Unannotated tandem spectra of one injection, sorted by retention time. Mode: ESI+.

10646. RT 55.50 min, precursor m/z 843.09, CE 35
picco 482.1741 int. 17
picco 569.4659 int. 26
picco 578.2086 int. 15
picco 689.9136 int. 23
picco 753.4988 int. 39
picco 788.6031 int. 18
picco 797.0163 int. 40
picco 810.0390 int. 16
picco 827.8301 int. 28
picco 831.4482 int. 100

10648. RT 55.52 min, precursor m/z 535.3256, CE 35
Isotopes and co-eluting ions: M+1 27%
picco 343.1558 int. 15
picco 444.0638 int. 19
picco 471.2350 int. 49
picco 476.3140 int. 35
picco 489.3680 int. 26
picco 491.1033 int. 21
picco 498.2756 int. 18
picco 499.2153 int. 100
picco 516.9028 int. 67
picco 517.5082 int. 18

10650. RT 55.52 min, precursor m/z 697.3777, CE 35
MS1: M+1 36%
picco 401.3049 int. 20
picco 471.4838 int. 23
picco 473.5251 int. 16
picco 499.3560 int. 21
picco 506.4156 int. 27
picco 520.0242 int. 17
picco 606.7656 int. 75
picco 614.4792 int. 20
picco 662.4985 int. 42
picco 679.2930 int. 100

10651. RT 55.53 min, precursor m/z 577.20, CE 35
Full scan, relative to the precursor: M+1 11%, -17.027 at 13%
picco 397.2225 int. 46
picco 481.3019 int. 23
picco 499.6537 int. 21
picco 529.3933 int. 27
picco 541.3030 int. 24
picco 547.2347 int. 21
picco 558.3366 int. 28
picco 559.2715 int. 100
picco 560.3629 int. 22
picco 568.7644 int. 20

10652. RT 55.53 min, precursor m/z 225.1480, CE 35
picco 98.9839 int. 11
picco 109.0055 int. 18
picco 122.9986 int. 17
picco 165.1701 int. 14
picco 167.0332 int. 16
picco 179.0631 int. 11
picco 181.0151 int. 15
picco 183.9090 int. 8
picco 189.1487 int. 7
picco 207.0812 int. 100

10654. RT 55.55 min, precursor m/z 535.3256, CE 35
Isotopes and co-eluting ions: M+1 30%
picco 259.2681 int. 31
picco 272.0696 int. 27
picco 373.3321 int. 15
picco 480.9722 int. 17
picco 488.7477 int. 17
picco 499.2026 int. 42
picco 516.8401 int. 100
picco 517.5823 int. 36

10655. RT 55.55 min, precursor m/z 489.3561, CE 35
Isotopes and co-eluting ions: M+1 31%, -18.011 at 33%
picco 367.2776 int. 3
picco 398.2282 int. 6
picco 407.4323 int. 12
picco 425.3161 int. 15
picco 435.4433 int. 5
picco 441.3022 int. 5
picco 443.0639 int. 4
picco 452.7393 int. 5
picco 453.3873 int. 48
picco 471.1939 int. 100

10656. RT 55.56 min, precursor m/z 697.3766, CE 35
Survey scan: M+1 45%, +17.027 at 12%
picco 471.3708 int. 100
picco 486.4008 int. 99
picco 601.5884 int. 53
picco 607.0352 int. 58
picco 607.8248 int. 41
picco 637.6331 int. 63
picco 679.4796 int. 43

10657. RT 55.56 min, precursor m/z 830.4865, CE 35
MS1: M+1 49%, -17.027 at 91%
picco 452.9824 int. 23
picco 454.2658 int. 19
picco 489.8155 int. 26
picco 629.2901 int. 20
picco 651.1072 int. 33
picco 682.6368 int. 22
picco 795.3729 int. 20
picco 796.5148 int. 36
picco 813.4158 int. 100
picco 823.9872 int. 27

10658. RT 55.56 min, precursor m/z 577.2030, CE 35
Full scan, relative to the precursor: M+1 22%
picco 306.1274 int. 70
picco 374.6742 int. 38
picco 401.6659 int. 44
picco 414.1407 int. 27
picco 429.1065 int. 35
picco 471.8137 int. 35
picco 488.6805 int. 67
picco 531.3647 int. 31
picco 558.6651 int. 62
picco 559.3735 int. 100

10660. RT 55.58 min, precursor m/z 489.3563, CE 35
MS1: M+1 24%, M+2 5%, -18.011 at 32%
picco 207.2282 int. 2
picco 398.3934 int. 3
picco 407.3755 int. 12
picco 413.1593 int. 7
picco 425.1918 int. 2
picco 435.1921 int. 3
picco 441.3543 int. 6
picco 443.2520 int. 6
picco 453.2694 int. 55
picco 471.2761 int. 100

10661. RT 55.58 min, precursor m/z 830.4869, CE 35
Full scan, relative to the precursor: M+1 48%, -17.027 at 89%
picco 407.4868 int. 32
picco 453.2746 int. 20
picco 454.3674 int. 24
picco 460.3660 int. 15
picco 472.2663 int. 18
picco 651.2725 int. 37
picco 778.4229 int. 8
picco 801.4008 int. 16
picco 812.8862 int. 21
picco 813.7200 int. 100

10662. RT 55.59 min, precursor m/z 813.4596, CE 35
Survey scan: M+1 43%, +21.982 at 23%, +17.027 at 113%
picco 524.3820 int. 25
picco 593.4473 int. 76
picco 611.8073 int. 69
picco 706.4555 int. 96
picco 754.0842 int. 25
picco 755.2623 int. 50
picco 786.9971 int. 43
picco 792.0591 int. 100
picco 797.6694 int. 25

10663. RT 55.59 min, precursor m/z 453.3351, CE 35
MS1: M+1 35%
picco 207.2003 int. 9
picco 273.2940 int. 8
picco 299.1788 int. 8
picco 391.3675 int. 8
picco 407.4355 int. 84
picco 408.4513 int. 9
picco 409.4640 int. 21
picco 417.0917 int. 10
picco 435.2515 int. 100
picco 436.3425 int. 17

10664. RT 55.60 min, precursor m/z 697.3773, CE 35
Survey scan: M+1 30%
picco 325.1150 int. 20
picco 453.4584 int. 32
picco 475.3875 int. 17
picco 540.4617 int. 17
picco 545.4636 int. 17
picco 637.3519 int. 15
picco 643.0694 int. 27
picco 661.4798 int. 19
picco 665.4648 int. 20
picco 679.2307 int. 100

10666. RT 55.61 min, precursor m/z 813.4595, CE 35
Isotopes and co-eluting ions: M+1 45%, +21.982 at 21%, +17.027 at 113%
picco 453.1324 int. 45
picco 561.3396 int. 71
picco 564.9978 int. 53
picco 610.9719 int. 48
picco 633.3536 int. 82
picco 650.3482 int. 40
picco 652.6712 int. 86
picco 655.4755 int. 55
picco 722.7315 int. 71
picco 803.0436 int. 100

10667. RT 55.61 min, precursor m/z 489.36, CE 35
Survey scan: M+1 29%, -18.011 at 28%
picco 389.3433 int. 4
picco 407.3592 int. 9
picco 413.2765 int. 7
picco 424.9415 int. 6
picco 435.2781 int. 6
picco 441.3460 int. 8
picco 443.1575 int. 4
picco 453.2736 int. 71
picco 471.2836 int. 100
picco 472.2543 int. 4

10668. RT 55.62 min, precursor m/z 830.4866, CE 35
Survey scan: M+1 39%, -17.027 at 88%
picco 489.5543 int. 42
picco 636.9469 int. 20
picco 638.0676 int. 37
picco 652.0701 int. 22
picco 666.8011 int. 35
picco 667.4026 int. 33
picco 669.3453 int. 33
picco 741.2750 int. 48
picco 785.9334 int. 32
picco 813.4489 int. 100

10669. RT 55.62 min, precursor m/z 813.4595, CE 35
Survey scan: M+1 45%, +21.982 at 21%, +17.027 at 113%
picco 631.3715 int. 33
picco 724.6918 int. 100
picco 778.3651 int. 46

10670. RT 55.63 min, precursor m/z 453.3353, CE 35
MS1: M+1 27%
picco 201.0983 int. 12
picco 267.1684 int. 10
picco 389.4305 int. 13
picco 395.4762 int. 14
picco 407.3694 int. 95
picco 409.4859 int. 18
picco 423.3294 int. 20
picco 434.7525 int. 10
picco 435.3615 int. 100
picco 436.2588 int. 17

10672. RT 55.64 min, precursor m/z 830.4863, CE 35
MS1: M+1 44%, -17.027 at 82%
picco 395.0693 int. 27
picco 452.8501 int. 47
picco 471.2737 int. 56
picco 488.8983 int. 25
picco 633.4733 int. 33
picco 650.8370 int. 61
picco 740.5727 int. 36
picco 794.3757 int. 65
picco 812.2874 int. 77
picco 813.0090 int. 100

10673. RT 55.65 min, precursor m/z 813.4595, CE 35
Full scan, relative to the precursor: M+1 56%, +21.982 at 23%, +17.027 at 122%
picco 287.0030 int. 41
picco 471.3129 int. 81
picco 641.9550 int. 55
picco 651.6025 int. 76
picco 662.7303 int. 82
picco 680.7656 int. 64
picco 749.1473 int. 38
picco 781.7215 int. 94
picco 790.7462 int. 100
picco 795.4692 int. 29

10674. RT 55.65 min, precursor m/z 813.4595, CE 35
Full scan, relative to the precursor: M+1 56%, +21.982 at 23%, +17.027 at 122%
picco 355.7168 int. 17
picco 396.4440 int. 18
picco 414.3365 int. 25
picco 453.0568 int. 15
picco 611.8183 int. 27
picco 652.4861 int. 68
picco 778.4547 int. 79
picco 797.2751 int. 29
picco 799.4094 int. 100
picco 804.9454 int. 17

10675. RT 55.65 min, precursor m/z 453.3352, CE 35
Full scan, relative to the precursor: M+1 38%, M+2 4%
picco 172.9283 int. 10
picco 217.0737 int. 12
picco 245.0721 int. 14
picco 365.7273 int. 10
picco 389.4307 int. 36
picco 407.3493 int. 84
picco 423.4011 int. 14
picco 432.0515 int. 13
picco 435.2876 int. 100
picco 436.3920 int. 16

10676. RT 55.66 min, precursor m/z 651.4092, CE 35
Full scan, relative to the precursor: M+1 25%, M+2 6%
picco 415.4976 int. 77
picco 461.8279 int. 89
picco 470.7454 int. 88
picco 490.3735 int. 100
picco 574.0367 int. 87
picco 575.2869 int. 71
picco 623.6015 int. 61
picco 629.4302 int. 67
picco 633.4806 int. 77
picco 634.3513 int. 82

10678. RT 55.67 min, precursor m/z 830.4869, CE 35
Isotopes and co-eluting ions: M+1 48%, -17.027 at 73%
picco 407.3018 int. 48
picco 435.3292 int. 27
picco 453.1938 int. 50
picco 489.2387 int. 40
picco 614.0931 int. 25
picco 628.3110 int. 33
picco 651.1973 int. 31
picco 743.2444 int. 21
picco 808.1877 int. 19
picco 812.9625 int. 100

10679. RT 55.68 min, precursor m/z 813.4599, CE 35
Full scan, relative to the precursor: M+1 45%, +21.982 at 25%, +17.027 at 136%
picco 244.0695 int. 91
picco 439.3312 int. 85
picco 611.2209 int. 80
picco 721.1846 int. 42
picco 750.5837 int. 53
picco 759.5373 int. 77
picco 771.2741 int. 19
picco 776.9098 int. 58
picco 795.3636 int. 100
picco 797.9950 int. 18

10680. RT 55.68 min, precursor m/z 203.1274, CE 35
picco 185.0649 int. 100

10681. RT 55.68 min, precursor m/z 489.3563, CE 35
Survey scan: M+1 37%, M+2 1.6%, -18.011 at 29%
picco 288.1555 int. 4
picco 339.2444 int. 4
picco 364.3913 int. 4
picco 408.1019 int. 8
picco 426.2383 int. 7
picco 436.2450 int. 6
picco 453.8447 int. 21
picco 454.4460 int. 47
picco 471.5688 int. 20
picco 472.2853 int. 100

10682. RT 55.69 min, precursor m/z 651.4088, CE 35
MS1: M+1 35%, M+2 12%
picco 327.1509 int. 37
picco 467.5630 int. 17
picco 476.4075 int. 36
picco 488.0468 int. 12
picco 490.5414 int. 56
picco 577.8246 int. 61
picco 579.6063 int. 27
picco 584.9188 int. 23
picco 607.1347 int. 42
picco 633.2600 int. 100

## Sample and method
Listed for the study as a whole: food metagenome, blank sample
Instrument: LTQ-FT (Thermo Fisher Scientific)
This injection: organism: food metagenome; food: Honey
Data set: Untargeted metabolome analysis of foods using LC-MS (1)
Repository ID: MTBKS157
